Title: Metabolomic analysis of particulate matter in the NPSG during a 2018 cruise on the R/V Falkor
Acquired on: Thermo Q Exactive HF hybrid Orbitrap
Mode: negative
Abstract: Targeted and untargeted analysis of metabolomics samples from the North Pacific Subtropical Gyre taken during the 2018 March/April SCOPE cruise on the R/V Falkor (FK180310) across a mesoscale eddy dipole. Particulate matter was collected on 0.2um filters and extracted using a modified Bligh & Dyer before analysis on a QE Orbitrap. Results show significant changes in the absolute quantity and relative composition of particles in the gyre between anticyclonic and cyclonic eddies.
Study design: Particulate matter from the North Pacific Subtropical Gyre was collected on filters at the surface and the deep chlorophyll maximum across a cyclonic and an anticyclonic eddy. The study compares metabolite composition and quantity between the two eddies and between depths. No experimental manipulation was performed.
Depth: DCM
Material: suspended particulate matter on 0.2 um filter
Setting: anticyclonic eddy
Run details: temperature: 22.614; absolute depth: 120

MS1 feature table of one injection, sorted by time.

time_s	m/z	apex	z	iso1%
964	219.088	1.2e5	-	-
964	112.039	1.2e5	-	-
964	72.008	1.1e5	-	-
964	231.088	8.6e4	-	-
965	98.966	6.0e5	-	-
965	147.029	1.3e5	-	-
965	117.055	1.1e5	-	-
966	158.007	1.2e5	-	-
967	60.869	4.6e5	-	-
967	60.967	4.0e5	-	-
967	194.905	1.4e5	-	-
967	60.016	1.2e5	-	-
967	136.076	9.4e4	-	-
968	331.000	1.3e5	-	-
968	64.000	1.0e5	-	-
969	61.027	2.0e5	-	-
969	61.009	1.7e5	-	-
970	95.024	6.2e5	-	-
970	66.009	5.9e5	-	-
970	133.051	5.3e5	-	-
970	82.040	4.8e5	-	-
970	99.019	3.9e5	-	-
970	138.066	3.4e5	-	-
970	160.051	3.3e5	-	-
970	146.035	2.8e5	-	-
970	111.019	2.8e5	-	-
970	97.040	2.6e5	-	-
970	113.035	2.4e5	-	-
970	96.056	2.0e5	-	-
970	201.077	1.9e5	-	-
970	227.333	1.9e5	-	-
970	138.030	1.8e5	-	-
970	72.992	1.8e5	-	-
970	150.030	1.7e5	-	-
970	108.056	1.7e5	-	-
970	190.073	1.6e5	-	-
970	156.056	1.6e5	-	-
970	166.061	1.5e5	-	-
970	120.019	1.4e5	-	-
970	228.089	1.3e5	-	-
970	166.054	1.1e5	-	-
971	98.966	6.4e5	-	-
972	68.995	1.5e5	-	-
972	289.130	1.2e5	-	-
973	114.935	2.0e5	-	-
973	155.070	1.0e5	-	-
974	121.051	7.0e5	-	-
974	184.062	1.7e5	-	-
974	210.078	1.4e5	-	-
974	135.055	1.1e5	-	-
974	60.870	5.4e5	-	-
974	164.046	1.8e5	-	-
974	60.974	1.6e5	-	-
974	134.960	1.2e5	-	-
974	100.039	1.1e5	-	-
975	95.979	1.3e5	-	-
976	60.978	1.2e5	-	-
976	344.980	9.5e4	-	-
977	155.999	1.0e5	-	-
979	114.935	2.1e5	-	-
980	185.154	9.5e4	-	-
981	256.947	1.0e5	-	-
982	118.941	1.5e5	-	-
982	149.962	1.3e5	-	-
982	107.037	1.2e5	-	-
984	61.002	3.5e5	-	-
985	131.035	5.3e5	-	-
985	175.062	3.6e5	-	-
985	216.089	2.5e5	-	-
985	89.013	1.5e5	-	-
985	96.056	1.2e5	-	-
985	87.019	1.0e5	-	-
985	61.027	2.9e5	-	-
985	61.009	2.0e5	-	-
985	184.007	9.9e4	-	-
986	72.992	1.3e5	-	-
986	139.050	1.2e5	-	-
987	227.329	1.8e5	-	-
987	60.974	1.5e5	-	-
987	60.977	1.1e5	-	-
987	128.034	9.6e4	-	-
988	185.118	1.3e5	-	-
988	110.024	1.0e5	-	-
988	94.992	8.4e4	-	-
990	60.869	5.2e5	-	-
990	158.007	1.3e5	-	-
991	114.935	2.2e5	-	-
991	184.062	1.5e5	-	-
991	155.071	1.1e5	-	-
991	94.956	1.0e5	-	-
992	256.947	9.0e4	-	-
993	98.966	6.3e5	-	-
993	72.992	1.5e5	-	-
993	227.201	1.3e5	-	-
995	110.043	1.1e5	-	-
996	116.024	1.9e5	-	-
996	108.056	1.2e5	-	-
996	139.050	1.1e5	-	-
996	239.105	9.6e4	-	-
996	108.038	9.6e4	-	-
